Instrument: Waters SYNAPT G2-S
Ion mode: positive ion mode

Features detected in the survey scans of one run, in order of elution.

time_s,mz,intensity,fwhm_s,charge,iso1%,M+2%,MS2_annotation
34,274.951,6.0e3,16,-,-,-,
37,170.093,8.1e4,16,-,-,-,
37,110.072,6.5e3,29,-,-,-,
42,114.067,5.0e5,20,-,-,-,
42,138.055,6.9e4,20,-,-,-,
42,144.102,5.3e4,17,1,7,-,
46,189.123,8.1e3,24,-,-,-,
46,124.087,5.1e3,17,-,-,-,
46,173.092,3.9e3,12,-,-,-,
51,153.066,5.3e4,13,-,-,-,
51,211.071,2.5e4,13,-,-,-,
51,144.066,7.2e3,17,-,-,-,
51,226.069,5.9e3,13,-,-,-,
54,215.016,4.5e4,17,-,-,-,
54,137.046,1.8e4,20,-,-,-,
54,181.072,1.2e4,12,-,-,-,
54,236.998,1.0e4,17,-,-,-,
54,418.131,8.9e3,15,1,21,-,
54,142.086,7.9e3,17,-,-,-,
54,267.059,7.7e3,17,-,-,-,
54,124.076,6.0e3,17,-,-,-,
54,150.078,5.6e3,17,-,-,-,
54,252.972,4.9e3,20,-,-,-,
54,230.990,4.8e3,17,-,-,-,
54,112.040,4.4e3,12,-,-,-,
54,226.119,4.3e3,12,-,-,-,
54,152.032,4.0e3,12,-,-,-,
59,166.073,1.1e5,15,1,8,-,
59,367.150,4.9e4,15,1,17,-,
59,262.129,1.5e4,20,-,-,-,
59,149.046,7.6e3,15,-,-,-,
59,230.187,6.1e3,12,-,-,-,
59,389.131,5.9e3,15,-,-,-,
59,247.108,5.5e3,15,-,-,-,
59,153.041,5.1e3,15,-,-,-,
59,227.103,5.1e3,20,-,-,-,
59,201.956,4.2e3,20,-,-,-,
59,130.050,4.2e3,28,-,-,-,
59,124.051,4.1e3,15,-,-,-,
63,167.057,1.2e5,20,-,-,-,
63,136.076,1.5e4,17,-,-,-,
63,235.119,1.4e4,20,-,-,-,
63,110.035,1.3e4,20,-,-,-,
63,160.109,1.2e4,12,-,-,-,
63,325.053,1.1e4,20,-,-,-,
63,165.055,8.9e3,17,-,-,-,
63,182.081,8.8e3,20,-,-,-,
63,123.045,8.1e3,17,-,-,-,
63,180.103,8.0e3,17,-,-,-,
63,220.119,7.6e3,20,-,-,-,
63,119.050,7.5e3,17,-,-,-,
63,240.109,6.5e3,12,-,-,-,
63,127.040,6.3e3,17,-,-,-,
63,180.052,5.6e3,17,-,-,-,
63,147.045,5.2e3,20,-,-,-,
63,215.139,4.7e3,20,-,-,-,
63,212.054,4.2e3,20,-,-,-,
63,248.150,3.8e3,17,-,-,-,
66,122.097,2.1e4,15,-,-,-,
66,344.059,1.4e4,15,-,-,-,
66,116.108,7.9e3,15,-,-,-,
66,204.135,7.1e3,12,-,-,-,
66,284.020,5.9e3,24,-,-,-,
66,262.038,4.7e3,24,-,-,-,
66,194.081,4.2e3,15,-,-,-,
66,306.002,4.0e3,20,-,-,-,
66,303.070,3.9e3,20,-,-,-,
71,241.155,3.5e4,33,1,12,2,
71,247.129,3.4e4,16,-,-,-,
71,118.087,1.6e4,16,-,-,-,
71,269.111,8.5e3,16,-,-,-,
71,230.102,7.3e3,16,-,-,-,
71,112.051,5.1e3,20,-,-,-,
71,121.065,4.4e3,16,-,-,-,
71,184.097,4.0e3,16,-,-,-,
74,290.160,4.6e4,28,1,13,2,
74,169.134,3.7e4,16,-,-,-,
74,227.175,1.9e4,12,-,-,-,
74,100.076,1.3e4,16,-,-,-,
74,379.086,5.9e3,21,-,-,-,
74,245.161,4.9e3,16,-,-,-,
74,181.049,3.7e3,21,-,-,-,
79,174.124,6.2e4,21,1,8,2,
79,326.087,9.1e3,16,-,-,-,C14H16NO8+
79,384.187,5.1e3,25,-,-,-,
83,153.067,5.3e5,16,1,7,1,
83,136.040,1.0e5,13,1,10,-,
83,276.144,3.6e4,12,-,-,-,
83,154.050,3.1e4,20,-,-,-,
83,175.048,2.1e4,16,-,-,-,
83,343.063,8.0e3,25,-,-,-,
83,108.045,7.3e3,16,-,-,-,
83,253.116,4.6e3,23,-,-,-,
83,237.019,4.4e3,20,-,-,-,
87,229.155,3.4e5,20,1,10,1,
87,140.082,1.2e4,15,-,-,-,
87,145.050,6.2e3,16,-,-,-,
87,261.097,4.8e3,23,-,-,-,
87,218.139,4.1e3,15,-,-,-,
87,222.077,3.8e3,49,-,-,-,
91,166.050,7.0e4,16,-,-,-,
91,184.061,4.0e4,20,1,9,12,
91,260.149,2.6e4,16,1,14,-,
91,203.082,2.6e4,16,1,13,-,C11H11N2O2+
91,182.068,2.4e4,16,-,-,-,
91,148.040,2.0e4,16,-,-,-,
91,221.092,1.3e4,16,-,-,-,
91,175.087,1.2e4,16,-,-,-,
91,239.100,7.7e3,12,-,-,-,
91,256.118,7.6e3,16,-,-,-,
91,168.063,7.5e3,25,-,-,-,
91,130.066,6.5e3,16,-,-,-,
91,157.076,6.5e3,20,-,-,-,C10H9N2+
91,158.060,5.7e3,16,-,-,-,
91,311.073,5.2e3,37,-,-,-,
91,162.054,3.7e3,16,-,-,-,
94,136.062,3.6e4,15,-,-,-,
94,257.113,1.9e4,12,1,13,-,
94,169.061,6.5e3,23,-,-,-,
99,262.165,7.4e4,17,-,-,-,
99,150.092,1.6e4,17,-,-,-,
99,155.056,1.4e4,12,-,-,-,
99,307.124,9.4e3,25,-,-,-,
99,139.051,8.6e3,12,-,-,-,
103,167.057,2.4e5,17,-,-,-,C6H7N4O2+
103,367.149,4.6e4,17,1,22,-,
103,249.085,1.6e4,17,-,-,-,
103,227.103,1.6e4,22,-,-,-,
103,223.106,1.6e4,17,-,-,-,
103,288.144,1.5e4,12,-,-,-,
103,226.118,8.8e3,29,-,-,-,
103,149.046,6.6e3,13,-,-,-,
103,180.103,4.1e3,37,-,-,-,
103,160.097,3.5e3,25,-,-,-,
107,120.082,3.5e5,17,-,-,-,
107,290.160,1.9e5,22,-,-,-,
107,327.069,5.3e4,17,-,-,-,
107,166.086,3.5e4,17,-,-,-,
107,184.097,2.5e4,17,-,-,-,
107,181.096,2.5e4,21,-,-,-,
107,166.073,2.3e4,12,-,-,-,
107,256.118,1.9e4,21,-,-,-,
107,129.055,1.8e4,17,-,-,-,
107,110.035,1.1e4,17,-,-,-,
107,151.038,1.1e4,29,-,-,-,
107,127.039,1.0e4,17,-,-,-,
107,163.087,9.7e3,21,-,-,-,
107,132.066,9.7e3,17,-,-,-,
107,138.092,9.3e3,21,-,-,-,
107,274.165,9.2e3,32,-,-,-,
107,269.111,7.6e3,24,-,-,-,
107,247.115,7.5e3,17,-,-,-,
107,354.116,5.7e3,24,-,-,-,
107,178.123,5.0e3,33,-,-,-,
107,150.055,4.9e3,24,-,-,-,
107,224.091,4.8e3,29,-,-,-,
107,226.144,4.7e3,12,-,-,-,
107,226.069,4.7e3,12,-,-,-,
107,124.076,4.5e3,12,-,-,-,
107,169.097,4.3e3,21,-,-,-,
107,164.071,4.2e3,34,-,-,-,
107,152.033,3.8e3,25,-,-,-,
107,126.055,3.8e3,17,-,-,-,
107,204.066,3.5e3,46,-,-,-,
111,181.072,1.5e5,21,-,-,-,
111,206.045,3.7e4,17,-,-,-,
111,279.134,3.2e4,13,-,-,-,
111,132.045,2.8e4,12,-,-,-,
111,182.079,2.0e4,21,-,-,-,
111,221.092,1.6e4,17,-,-,-,
111,208.097,1.2e4,17,-,-,-,
111,175.087,1.2e4,13,-,-,-,
111,148.112,1.1e4,12,-,-,-,
111,213.074,9.9e3,17,-,-,-,
111,116.071,8.1e3,46,-,-,-,
111,164.107,7.2e3,12,-,-,-,
111,217.105,7.0e3,17,-,-,-,
111,209.092,6.7e3,34,-,-,-,
111,183.077,6.7e3,26,-,-,-,
111,196.096,6.3e3,26,-,-,-,
111,253.069,5.4e3,44,-,-,-,
111,107.050,4.5e3,29,-,-,-,
111,234.076,4.5e3,29,-,-,-,
111,385.115,4.0e3,24,-,-,-,
111,178.086,4.0e3,33,-,-,-,
111,212.091,3.8e3,33,-,-,-,
116,134.097,6.4e5,21,-,-,-,
116,207.111,1.2e5,16,-,-,-,
116,126.092,1.1e5,29,-,-,-,
116,197.067,1.0e5,12,-,-,-,
116,201.123,3.2e4,24,-,-,-,
116,121.029,1.7e4,16,-,-,-,
116,209.129,1.6e4,21,-,-,-,
116,255.134,1.3e4,16,-,-,-,
116,314.159,1.1e4,12,-,-,-,
116,156.077,1.1e4,21,-,-,-,
116,380.095,1.0e4,21,-,-,-,
116,229.118,1.0e4,16,-,-,-,
116,248.131,7.7e3,24,-,-,-,
116,155.070,6.0e3,21,-,-,-,
